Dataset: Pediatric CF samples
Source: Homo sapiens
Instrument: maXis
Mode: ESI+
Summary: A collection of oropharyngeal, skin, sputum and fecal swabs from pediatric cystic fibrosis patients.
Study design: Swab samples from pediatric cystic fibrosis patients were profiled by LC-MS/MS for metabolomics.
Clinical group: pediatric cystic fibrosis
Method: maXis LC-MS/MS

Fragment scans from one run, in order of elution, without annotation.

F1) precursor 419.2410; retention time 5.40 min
(117.0688,6)|(123.1197,4)|(135.0800,5)|(139.0739,5)|(142.9383,4)|
(147.0648,4)|(149.0198,8)|(149.0577,4)|(150.0664,4)|(160.9903,5)|
(165.0240,4)|(165.0637,4)|(170.9973,5)|(178.9971,4)|(183.0092,4)|
(189.1096,4)|(194.0529,4)|(195.0963,4)|(205.0417,4)|(205.0922,5)|
(213.0592,5)|(215.0176,4)|(217.1423,4)|(220.1134,4)|(228.1284,5)|
(233.0754,10)|(237.1666,4)|(246.1458,4)|(301.1098,5)|(314.1848,6)|
(327.1301,4)|(339.2725,4)|(359.2216,5)|(361.2298,6)|(417.2699,5)|
(419.2409,100)

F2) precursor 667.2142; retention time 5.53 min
(169.1001,3)|(185.1317,1)|(209.1341,2)|(227.1424,10)|(228.1426,1)|
(287.1646,3)|(337.1029,46)|(338.1085,9)|(347.1839,1)|(353.0978,100)|
(354.1018,18)|(355.1021,3)|(369.1664,1)|(429.1861,2)|(489.2068,4)|
(549.2281,6)|(550.2299,2)|(609.2524,16)|(610.2511,4)

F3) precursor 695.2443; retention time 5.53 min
(93.0685,1)|(133.0614,1)|(184.0673,2)|(200.1278,1)|(220.0723,1)|
(241.1137,1)|(251.1278,2)|(323.2213,1)|(336.1590,1)|(337.1000,8)|
(338.1070,2)|(349.1957,1)|(351.2542,2)|(353.0969,100)|(353.2010,2)|
(354.1018,25)|(355.1032,3)|(357.1977,2)|(364.1802,2)|(365.1342,92)|
(365.1938,2)|(366.1377,21)|(367.1377,4)|(367.1983,1)|(369.1944,2)|
(379.2097,2)|(381.1316,3)|(383.1725,2)|(454.1719,1)|(478.1495,1)|
(479.4324,1)|(496.1602,1)|(502.0020,1)|(538.6013,1)|(651.0935,1)|
(692.4080,1)

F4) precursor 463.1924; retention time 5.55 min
(93.0720,5)|(130.0900,9)|(133.0668,6)|(147.0348,5)|(149.0591,11)|
(153.0857,5)|(159.1197,5)|(170.0782,6)|(178.9974,11)|(181.0334,6)|
(183.0322,5)|(185.0456,6)|(196.9764,6)|(211.1041,5)|(215.0181,8)|
(224.0599,5)|(231.0698,6)|(233.0781,21)|(233.1104,5)|(234.0816,7)|
(251.1217,7)|(251.1603,8)|(261.1064,8)|(262.1111,5)|(267.0823,5)|
(268.0564,7)|(275.1747,5)|(295.0905,5)|(297.1418,6)|(339.2617,8)|
(347.1068,12)|(359.2344,5)|(423.0523,8)|(461.0487,8)|(461.3016,6)|
(463.1937,100)

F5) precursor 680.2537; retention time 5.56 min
(243.0951,2)|(335.2165,1)|(337.1027,43)|(338.1090,8)|(339.1044,3)|
(353.0979,53)|(354.0976,7)|(365.1342,100)|(366.1392,21)|(367.1389,6)|
(369.1317,1)

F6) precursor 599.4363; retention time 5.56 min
(101.0946,6)|(163.0719,13)|(173.1337,5)|(186.1108,6)|(203.0755,6)|
(219.1775,5)|(225.1406,6)|(227.1294,7)|(231.1512,5)|(233.1487,5)|
(243.0942,9)|(247.1005,5)|(253.0883,5)|(261.1062,13)|(262.1075,5)|
(262.1400,6)|(267.1658,6)|(272.1089,6)|(287.9026,5)|(289.1023,5)|
(291.1959,5)|(303.0218,5)|(330.0542,5)|(337.1078,5)|(337.1920,5)|
(340.1614,5)|(353.0969,12)|(361.1982,5)|(365.1346,100)|(380.2524,6)|
(415.2321,6)|(425.2526,6)|(489.0135,6)|(511.3415,5)|(597.2451,6)|
(597.3541,8)

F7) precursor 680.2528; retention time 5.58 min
(143.1044,1)|(250.1252,1)|(317.1810,1)|(335.2191,4)|(337.1041,44)|
(338.1039,7)|(339.1126,2)|(351.1858,1)|(353.1013,14)|(354.1075,3)|
(365.1347,100)|(365.2083,2)|(366.1386,27)|(367.1108,4)|(367.1353,5)|
(369.1021,2)|(384.0850,1)|(459.0604,1)|(460.2524,1)|(545.0668,1)|
(558.2889,1)|(589.3529,1)

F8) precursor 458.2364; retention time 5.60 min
(79.0553,5)|(85.0629,5)|(105.0340,11)|(117.0929,4)|(125.0952,9)|
(135.0808,7)|(137.0955,4)|(139.0720,5)|(147.0517,6)|(149.0586,100)|
(150.0618,7)|(151.0700,7)|(156.1560,5)|(159.0633,6)|(163.0695,7)|
(195.1043,6)|(200.0473,5)|(201.0546,5)|(215.0253,7)|(216.0213,4)|
(225.0655,4)|(225.1132,4)|(227.1255,6)|(233.0797,7)|(242.1265,4)|
(245.1063,4)|(246.1602,4)|(253.1474,5)|(254.1420,5)|(263.1568,5)|
(269.0555,5)|(287.1191,5)|(354.0988,4)|(361.1583,4)|(439.2319,7)|
(455.2592,5)

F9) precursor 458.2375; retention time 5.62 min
(98.1040,5)|(105.0337,44)|(105.0710,9)|(106.0366,5)|(115.0382,5)|
(127.0710,5)|(135.0788,6)|(137.0947,5)|(149.0597,100)|(154.0825,5)|
(163.0753,8)|(173.0797,9)|(182.1125,5)|(193.0893,10)|(199.0928,6)|
(207.0286,5)|(227.1240,9)|(233.0804,7)|(239.0250,5)|(241.1238,5)|
(245.1199,6)|(245.1479,5)|(253.1485,13)|(254.1863,5)|(257.0812,5)|
(261.1075,11)|(261.1272,11)|(267.1274,5)|(286.0921,6)|(287.1120,5)|
(323.1091,5)|(336.0587,5)|(357.1860,5)|(371.1028,7)|(401.2173,9)|
(437.3454,5)

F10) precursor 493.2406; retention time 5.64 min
(121.1028,7)|(123.0457,8)|(123.0793,10)|(137.0254,7)|(159.0820,9)|
(160.0265,7)|(164.9207,8)|(165.0430,10)|(179.1450,7)|(199.0374,8)|
(215.0387,7)|(223.1122,7)|(228.1362,8)|(233.1457,7)|(249.1101,8)|
(253.0664,7)|(261.1044,8)|(269.1380,7)|(271.1486,7)|(283.1454,7)|
(285.1854,7)|(289.0723,9)|(295.0580,10)|(312.0841,7)|(340.2333,8)|
(349.9107,10)|(372.1125,8)|(373.2168,7)|(390.1736,7)|(401.3012,8)|
(405.1809,7)|(419.2882,8)|(437.2455,7)|(475.2111,7)|(491.2688,10)|
(493.2399,100)

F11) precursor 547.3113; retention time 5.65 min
(83.0867,2)|(113.0607,2)|(124.9979,2)|(125.0947,6)|(133.0653,2)|
(139.0753,3)|(143.0862,2)|(143.1028,2)|(151.1114,3)|(157.0848,4)|
(180.0676,2)|(213.1204,3)|(217.1145,2)|(223.0907,2)|(227.1264,5)|
(229.1426,2)|(230.1634,2)|(233.0780,16)|(234.0836,2)|(245.1373,2)|
(259.1016,2)|(262.1059,2)|(291.1184,2)|(302.1590,2)|(335.2158,3)|
(337.1041,100)|(338.1058,20)|(339.1165,3)|(341.1862,2)|(342.1862,2)|
(401.2078,2)|(433.2598,2)|(510.9830,2)|(545.3057,2)|(545.3273,2)|
(545.3719,3)

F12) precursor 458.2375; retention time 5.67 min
(81.0383,20)|(99.0723,14)|(105.0335,65)|(106.0732,12)|(117.0671,13)|
(119.0912,14)|(121.0702,14)|(125.0985,26)|(137.1449,16)|(140.1115,15)|
(146.9735,13)|(149.0600,73)|(154.1003,14)|(160.0647,15)|(160.9835,13)|
(161.0938,14)|(163.0753,100)|(173.0768,12)|(183.1285,14)|(193.0810,11)|
(207.0681,16)|(225.1560,12)|(227.1240,19)|(233.0757,12)|(239.1791,12)|
(245.1391,12)|(252.1194,16)|(261.1470,15)|(276.2590,15)|(280.2543,13)|
(303.1629,13)|(316.2792,17)|(337.2181,16)|(361.0274,14)|(382.2068,13)|
(385.1931,13)

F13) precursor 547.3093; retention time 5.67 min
(97.0657,2)|(97.1015,4)|(111.0788,2)|(133.0613,2)|(133.0991,2)|
(139.0734,4)|(143.1090,2)|(151.1065,4)|(153.0891,4)|(171.1216,2)|
(177.1140,4)|(189.1166,2)|(197.0724,2)|(212.1498,2)|(227.1256,7)|
(233.0766,16)|(234.0796,4)|(237.0519,4)|(261.0992,2)|(269.1406,3)|
(308.1883,2)|(329.2206,2)|(337.1039,100)|(337.2221,4)|(338.1076,26)|
(339.1079,5)|(347.1156,3)|(353.1647,3)|(373.2278,2)|(387.2035,4)|
(419.1254,3)|(429.2397,3)|(448.2730,3)|(451.1182,3)|(545.3334,5)|
(547.3036,5)

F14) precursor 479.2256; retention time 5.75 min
(105.0392,6)|(107.0863,5)|(133.1095,3)|(137.0942,5)|(141.0915,6)|
(147.0834,5)|(149.0579,4)|(160.9926,4)|(163.0765,4)|(163.1105,4)|
(169.0261,4)|(173.1364,4)|(177.1647,5)|(209.1202,3)|(233.0776,100)|
(233.1635,3)|(234.0801,13)|(244.1727,5)|(249.0415,4)|(262.1483,4)|
(265.1702,4)|(269.1345,26)|(275.2017,5)|(281.0860,3)|(299.0603,4)|
(300.1545,5)|(311.2072,4)|(319.1125,3)|(326.2068,4)|(335.1436,3)|
(337.1002,4)|(359.2054,4)|(365.1376,3)|(477.2241,4)|(477.2814,6)|
(477.3227,3)

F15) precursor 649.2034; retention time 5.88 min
(149.0606,5)|(227.1226,2)|(333.1973,1)|(335.0866,13)|(335.2139,1)|
(336.0923,2)|(337.0526,1)|(337.1034,100)|(338.1069,15)

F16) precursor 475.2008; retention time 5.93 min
(91.0569,9)|(94.0721,9)|(101.0180,9)|(105.0324,25)|(149.0607,100)|
(150.0630,8)|(150.1320,9)|(153.1276,8)|(155.0217,9)|(161.0354,10)|
(163.0873,10)|(185.0540,9)|(185.0747,9)|(212.9466,8)|(217.0984,12)|
(223.0698,9)|(223.1007,14)|(224.1001,9)|(239.9852,9)|(243.0353,14)|
(243.1199,8)|(249.1433,9)|(257.1033,19)|(261.1052,14)|(262.1118,15)|
(299.1042,11)|(353.1983,12)|(355.1678,21)|(359.1213,9)|(361.1253,12)|
(399.0938,10)|(404.9946,8)|(415.1770,18)|(455.2885,8)|(473.2503,8)|
(475.2070,11)

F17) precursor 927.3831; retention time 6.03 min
(135.0919,2)|(205.1332,2)|(207.1069,2)|(247.1464,2)|(267.1642,2)|
(271.1434,2)|(337.1000,3)|(366.2209,2)|(409.2023,2)|(419.4597,1)|
(427.2365,1)|(466.2314,2)|(484.0795,2)|(486.2621,3)|(532.3315,1)|
(546.2851,2)|(584.0929,2)|(597.3123,2)|(611.3099,2)|(613.2789,7)|
(648.1931,2)|(655.3362,2)|(700.3583,2)|(807.3322,5)|(808.3544,4)|
(821.0736,2)|(825.8966,2)|(867.3588,11)|(868.3702,7)|(869.3774,2)|
(923.0194,7)|(923.4371,2)|(924.0280,4)|(925.3621,2)|(925.4726,2)|
(927.3831,100)

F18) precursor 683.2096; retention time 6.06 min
(149.0616,2)|(167.0729,1)|(217.0461,38)|(218.0499,3)|(225.1052,1)|
(233.0773,1)|(261.1102,1)|(315.0340,1)|(331.1295,1)|(335.2109,4)|
(336.2286,2)|(337.1035,100)|(337.2049,2)|(337.2369,3)|(338.1071,27)|
(339.1110,5)|(341.1781,1)|(341.2646,2)|(360.2773,1)|(365.1024,7)|
(365.1350,15)|(366.1004,6)|(366.1369,19)|(367.1058,2)|(367.1483,3)|
(369.0935,20)|(369.1429,1)|(369.1722,1)|(370.0957,5)|(371.0910,2)|
(437.2016,2)|(445.2197,2)|(447.1966,1)|(566.2120,1)|(632.3893,1)|
(681.3520,3)

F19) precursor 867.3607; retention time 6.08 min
(135.0771,5)|(177.1132,5)|(178.0965,5)|(207.0708,8)|(207.2064,5)|
(253.1574,8)|(306.1898,5)|(310.1908,5)|(317.1794,8)|(340.1347,5)|
(365.2056,6)|(365.2546,6)|(393.1333,5)|(427.2349,8)|(437.2052,7)|
(438.1914,7)|(453.1807,26)|(455.1648,8)|(495.1200,5)|(499.2197,10)|
(549.5143,5)|(551.1248,7)|(585.3697,6)|(601.1905,5)|(615.0237,5)|
(628.2736,5)|(679.2137,5)|(723.4528,5)|(747.3085,6)|(748.3470,6)|
(762.6602,5)|(768.4250,6)|(786.3578,5)|(807.3374,36)|(808.3380,10)|
(867.3639,100)

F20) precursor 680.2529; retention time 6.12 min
(173.1588,1)|(177.0552,1)|(184.0710,2)|(189.1128,2)|(191.1025,1)|
(217.0474,2)|(227.1230,2)|(243.1021,2)|(281.0672,1)|(313.1036,1)|
(317.2091,1)|(335.2191,3)|(337.1040,55)|(337.2346,1)|(338.1077,12)|
(339.1083,1)|(341.1917,4)|(351.2123,1)|(355.2375,1)|(365.1344,100)|
(365.2258,2)|(366.1376,25)|(366.1781,2)|(367.1438,4)|(368.1427,2)|
(370.1040,1)|(381.1366,1)|(397.2046,1)|(437.1965,2)|(438.1859,2)|
(453.2554,1)|(474.0502,1)|(493.2413,2)

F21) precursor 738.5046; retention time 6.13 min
(133.0632,7)|(147.1144,4)|(163.0766,7)|(177.0530,8)|(181.1046,4)|
(185.0748,4)|(205.0810,4)|(247.1358,6)|(259.1030,4)|(337.1039,8)|
(349.1935,6)|(371.1883,4)|(379.1123,8)|(381.1309,42)|(382.1327,11)|
(389.1907,6)|(394.1914,5)|(395.1080,18)|(397.2243,6)|(425.1727,5)|
(426.1894,4)|(434.6622,5)|(453.1877,8)|(459.2581,5)|(463.2946,6)|
(482.2864,4)|(543.1980,6)|(625.3323,5)|(641.2756,18)|(642.2818,7)|
(643.3291,5)|(683.4979,5)|(735.4771,4)|(736.4402,4)|(736.5106,4)|
(738.5061,100)

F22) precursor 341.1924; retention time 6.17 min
(105.0346,100)|(119.0188,7)|(119.0842,6)|(133.0188,5)|(136.9248,8)|
(149.0561,4)|(154.9280,4)|(158.9880,7)|(159.9920,7)|(163.0735,30)|
(172.9414,14)|(174.9729,10)|(190.9523,33)|(203.1124,5)|(208.9587,11)|
(209.1750,8)|(210.1832,6)|(211.0792,5)|(215.0181,5)|(221.1126,5)|
(222.1250,6)|(223.1291,5)|(226.1139,5)|(227.1954,8)|(229.0886,6)|
(231.0513,7)|(235.1319,5)|(240.2346,5)|(241.1509,6)|(243.1581,5)|
(269.1320,8)|(305.1779,6)|(314.2098,5)|(315.1835,5)|(317.1719,6)|
(323.0888,5)

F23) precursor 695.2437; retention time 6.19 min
(95.0502,1)|(163.0778,1)|(184.0393,1)|(190.1163,1)|(201.1340,1)|
(311.1324,1)|(335.1396,2)|(335.2196,3)|(337.1017,22)|(338.1078,5)|
(349.2045,1)|(365.1270,1)|(381.1300,100)|(382.1329,24)|(383.1373,4)|
(383.2448,1)|(395.1624,1)|(399.2281,1)|(637.2832,1)|(693.3336,2)

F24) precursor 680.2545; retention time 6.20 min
(95.0494,1)|(123.0431,1)|(137.0992,1)|(153.0933,1)|(161.1138,1)|
(164.0796,1)|(194.1225,1)|(239.1316,1)|(243.0984,2)|(267.1068,1)|
(318.2980,1)|(321.1080,2)|(321.2014,1)|(337.1017,34)|(337.2326,2)|
(338.1098,9)|(341.1899,2)|(364.6627,1)|(365.1348,100)|(365.2274,3)|
(366.1378,25)|(366.2585,1)|(367.1421,5)|(367.2526,1)|(369.2000,2)|
(381.1286,5)|(382.1318,2)|(389.2204,2)|(437.2124,2)|(453.2379,2)|
(472.2553,2)|(493.2408,2)|(619.2225,1)|(636.3252,1)|(663.2487,1)|
(678.3245,1)

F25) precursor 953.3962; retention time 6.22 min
(101.0604,4)|(131.0821,4)|(222.1217,4)|(232.1279,6)|(311.2136,4)|
(318.3017,7)|(352.7992,4)|(353.2038,6)|(367.2094,4)|(380.2436,4)|
(381.1261,8)|(391.2254,12)|(392.1746,4)|(409.2395,4)|(432.0532,4)|
(437.1853,4)|(451.2480,5)|(452.2454,6)|(455.2702,4)|(473.3074,4)|
(483.7307,4)|(511.2719,4)|(511.9122,4)|(537.2776,4)|(560.1841,4)|
(640.3300,6)|(666.4177,4)|(683.2972,5)|(815.7858,4)|(872.3999,4)|
(893.3917,9)|(893.4698,4)|(894.3785,11)|(951.3918,4)|(951.5345,4)|
(953.3990,100)

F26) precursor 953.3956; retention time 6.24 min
(188.1035,5)|(235.1368,4)|(253.1552,4)|(260.1727,4)|(273.1676,6)|
(306.1300,4)|(349.1126,4)|(381.1291,11)|(410.6520,4)|(431.2459,4)|
(445.7441,4)|(451.2500,7)|(494.2008,4)|(515.3215,5)|(572.2964,6)|
(576.2880,4)|(581.2603,4)|(585.3128,4)|(647.3266,4)|(653.1956,4)|
(663.7386,4)|(670.2644,4)|(672.2431,4)|(685.3237,4)|(689.3065,4)|
(741.7911,5)|(771.4271,4)|(777.2491,4)|(786.3339,4)|(871.3472,4)|
(893.3681,10)|(894.3724,10)|(894.4215,8)|(949.5610,4)|(951.4768,4)|
(953.3959,100)

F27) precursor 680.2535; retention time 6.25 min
(133.0920,2)|(177.1078,1)|(227.1281,1)|(297.1341,1)|(311.1297,1)|
(319.2965,2)|(321.1048,5)|(322.1129,1)|(335.2159,3)|(336.2262,1)|
(337.1017,39)|(337.2398,1)|(338.1037,6)|(363.1210,4)|(364.1217,2)|
(365.1342,100)|(365.2593,1)|(365.3395,1)|(366.1372,15)|(367.1447,3)|
(381.1284,6)|(395.1489,2)|(676.8535,1)|(677.3964,1)

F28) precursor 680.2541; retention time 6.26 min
(133.0861,2)|(163.0795,1)|(177.1118,2)|(211.0957,1)|(228.1319,1)|
(245.2222,2)|(251.0895,1)|(279.1158,1)|(318.2950,2)|(321.1120,2)|
(321.2483,1)|(324.2264,1)|(335.2198,5)|(337.1028,52)|(337.1592,1)|
(337.2672,3)|(338.1083,8)|(338.2758,1)|(363.1198,10)|(365.1348,100)|
(366.1363,25)|(367.1421,3)|(367.2034,1)|(371.2175,2)|(373.2127,1)|
(381.0505,1)|(381.1333,4)|(382.1320,1)|(429.2267,1)|(435.2258,1)|
(437.2253,1)|(449.2549,1)|(619.2231,1)|(663.2432,1)|(677.2746,1)|
(678.4221,1)

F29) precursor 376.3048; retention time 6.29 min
(77.0571,5)|(91.0557,7)|(105.0332,48)|(107.0357,5)|(109.0615,9)|
(111.0829,5)|(114.0522,5)|(118.0492,15)|(121.0275,100)|(135.0435,5)|
(136.9236,9)|(137.0234,9)|(149.0593,21)|(157.1048,6)|(163.0574,6)|
(163.0767,15)|(164.0782,16)|(169.0867,5)|(172.9637,5)|(179.0692,28)|
(182.1214,5)|(187.1529,5)|(189.0564,7)|(191.0463,7)|(200.1260,5)|
(208.9516,5)|(214.0937,6)|(250.1793,5)|(252.1318,7)|(253.0704,5)|
(257.2274,5)|(264.9156,5)|(267.1499,5)|(271.0806,5)|(282.2801,5)|
(329.0596,5)

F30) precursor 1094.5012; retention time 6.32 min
(101.0603,22)|(120.0837,27)|(256.1160,23)|(273.1510,23)|(289.1364,21)|
(305.1917,25)|(337.1036,54)|(409.1753,22)|(419.2350,36)|(440.2536,23)|
(451.2704,22)|(459.2657,31)|(477.2582,35)|(478.2539,48)|(491.2246,22)|
(519.2719,30)|(537.2796,68)|(538.2937,34)|(539.2882,26)|(597.3015,100)|
(598.3101,51)|(657.3183,81)|(658.3250,28)|(674.1982,22)|(680.8362,23)|
(717.3359,27)|(718.3683,47)|(778.2682,26)|(782.9210,25)|(810.4215,23)|
(837.3951,70)|(897.3920,36)|(898.4111,32)|(957.4202,59)|(958.4442,46)|
(1094.4899,58)

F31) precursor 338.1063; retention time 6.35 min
(106.0376,19)|(142.0919,31)|(149.0993,16)|(151.0644,19)|(182.9959,20)|
(195.1000,19)|(197.0123,22)|(201.0541,22)|(203.1726,32)|(205.1303,16)|
(209.1452,20)|(219.0123,57)|(240.1046,22)|(273.0464,28)|(338.1089,100)

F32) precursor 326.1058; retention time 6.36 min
(77.0401,2)|(105.0337,78)|(105.0779,1)|(106.0358,6)|(149.0591,100)|
(150.0622,9)|(163.0239,2)|(181.0312,2)|(189.0392,2)|(191.0405,1)|
(199.0453,13)|(200.0464,5)|(201.0440,3)|(207.0497,6)|(225.0587,14)|
(226.0632,7)|(227.0564,2)|(251.0777,3)|(267.0464,2)|(269.0846,1)|
(270.0898,1)|(271.0793,1)|(285.0656,2)|(303.0712,8)|(304.0731,2)|
(305.0667,1)|(311.0774,5)|(312.0807,3)

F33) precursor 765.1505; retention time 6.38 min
(149.0618,1)|(177.1131,2)|(267.0498,1)|(337.1015,2)|(345.0610,2)|
(371.0789,3)|(373.2205,3)|(389.0849,3)|(396.0945,1)|(451.0339,25)|
(452.0422,6)|(453.0354,2)|(462.2498,1)|(469.0461,100)|(470.0488,14)|
(471.0461,10)|(471.1903,1)|(669.3243,3)

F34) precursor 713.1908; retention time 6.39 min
(105.0329,2)|(149.0616,3)|(177.1076,2)|(210.1230,1)|(215.0199,2)|
(258.1098,2)|(267.0610,1)|(285.0656,5)|(337.1049,8)|(338.1054,2)|
(356.2137,1)|(357.2463,1)|(361.2437,1)|(365.2740,1)|(369.2162,2)|
(371.0837,5)|(389.0844,4)|(391.2304,2)|(395.1947,1)|(396.2012,2)|
(399.0741,100)|(399.1863,1)|(400.0759,17)|(401.0756,4)|(402.0590,1)|
(403.0710,3)|(404.1990,1)|(408.1769,1)|(411.0540,2)|(417.0845,62)|
(418.0872,21)|(419.0800,3)|(420.0544,2)|(454.2549,1)|(469.0488,3)|
(591.2664,1)

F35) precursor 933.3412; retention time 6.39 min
(177.0752,2)|(184.0732,2)|(277.1800,2)|(362.1737,1)|(405.2030,1)|
(411.1997,2)|(413.3202,2)|(441.3324,2)|(452.2503,2)|(469.0427,2)|
(470.0402,3)|(507.1327,2)|(541.7052,1)|(559.2142,3)|(603.2594,2)|
(615.6213,1)|(617.1303,2)|(619.2231,100)|(619.3235,3)|(619.3774,4)|
(619.5244,2)|(620.2283,31)|(620.4036,2)|(620.4829,1)|(621.2252,8)|
(621.3721,4)|(622.2129,3)|(622.3362,1)|(623.2089,3)|(633.3334,1)|
(637.2323,20)|(638.2357,7)|(639.2261,3)|(669.3303,10)|(671.4916,2)|
(743.2710,2)

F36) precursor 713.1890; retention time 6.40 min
(107.0682,1)|(149.0583,4)|(177.1110,2)|(227.1255,1)|(231.0575,2)|
(238.1119,2)|(267.0514,3)|(285.0728,2)|(337.1033,7)|(338.1115,6)|
(346.1504,1)|(369.1928,1)|(371.0751,5)|(372.0847,2)|(373.2172,2)|
(389.0855,6)|(395.1992,1)|(397.1561,2)|(399.0730,100)|(399.1730,2)|
(399.2007,3)|(399.2727,1)|(400.0767,27)|(400.2736,4)|(401.0735,3)|
(401.2267,2)|(402.0490,2)|(402.0768,2)|(403.0594,1)|(403.2417,2)|
(411.0565,3)|(417.0833,70)|(418.0868,15)|(419.0913,4)|(420.0705,4)|
(709.4593,2)

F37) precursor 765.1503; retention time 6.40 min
(133.0885,1)|(149.0582,4)|(185.0799,1)|(227.1250,1)|(249.1416,1)|
(286.0656,1)|(293.2070,1)|(309.1864,1)|(320.9893,1)|(334.0887,2)|
(337.1070,3)|(338.1086,1)|(372.0891,2)|(373.2251,2)|(389.0923,3)|
(390.0910,2)|(419.2112,1)|(449.2433,2)|(451.0332,27)|(451.1768,1)|
(451.2024,1)|(451.2306,1)|(451.3281,1)|(452.0378,5)|(453.0285,2)|
(468.7659,1)|(469.0462,100)|(470.0481,22)|(471.0446,7)|(473.0373,3)|
(563.2153,1)|(683.2957,1)

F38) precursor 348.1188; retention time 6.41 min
(89.0717,7)|(105.0326,55)|(126.0538,6)|(140.9689,5)|(149.0587,100)|
(150.0660,11)|(163.0735,19)|(163.1034,5)|(164.9975,7)|(167.1072,5)|
(180.1132,6)|(181.0819,6)|(183.0978,7)|(189.0379,7)|(190.0418,6)|
(195.0939,6)|(195.1386,6)|(199.0425,6)|(201.1293,5)|(207.0589,6)|
(209.1224,8)|(213.0897,5)|(215.1317,7)|(220.1754,8)|(223.9766,5)|
(225.0602,15)|(231.9739,5)|(246.9973,4)|(251.0773,9)|(252.0778,9)|
(269.0979,10)|(278.0893,6)|(295.1066,9)|(301.1554,5)|(301.2029,6)|
(330.2054,5)

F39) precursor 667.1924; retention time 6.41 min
(105.0345,3)|(149.0577,4)|(151.1145,2)|(187.0983,2)|(189.1151,1)|
(191.0590,2)|(212.0868,2)|(217.1571,2)|(227.1271,2)|(241.0438,2)|
(272.1361,2)|(334.0974,8)|(337.1028,33)|(338.1071,3)|(349.1490,2)|
(351.1173,25)|(351.1872,6)|(352.1249,6)|(353.0767,100)|(354.0801,21)|
(355.0785,12)|(355.2145,4)|(355.2756,2)|(357.1777,2)|(371.0739,2)|
(371.2114,2)|(373.2232,23)|(374.2312,5)|(384.1934,2)|(391.2362,11)|
(459.1271,2)|(490.8051,2)|(507.1847,2)|(509.2957,2)|(665.3441,2)|
(665.4396,8)

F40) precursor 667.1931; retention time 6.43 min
(149.0576,7)|(177.0629,2)|(197.1025,2)|(269.1210,1)|(283.1730,2)|
(337.1018,100)|(338.1057,18)|(339.1116,4)|(351.0867,4)|(351.1197,10)|
(351.1862,2)|(352.1228,4)|(353.0781,94)|(353.1953,2)|(354.0798,14)|
(355.0808,10)|(355.2174,3)|(355.2758,2)|(357.0745,2)|(357.2411,2)|
(369.1916,3)|(370.1884,2)|(371.1989,2)|(372.2144,3)|(373.2244,18)|
(374.2274,2)|(389.2182,2)|(391.2325,9)|(392.2003,2)|(420.2137,2)|
(429.2195,1)|(461.2511,1)|(613.3662,1)|(664.3837,2)|(665.2900,2)|
(665.4453,16)
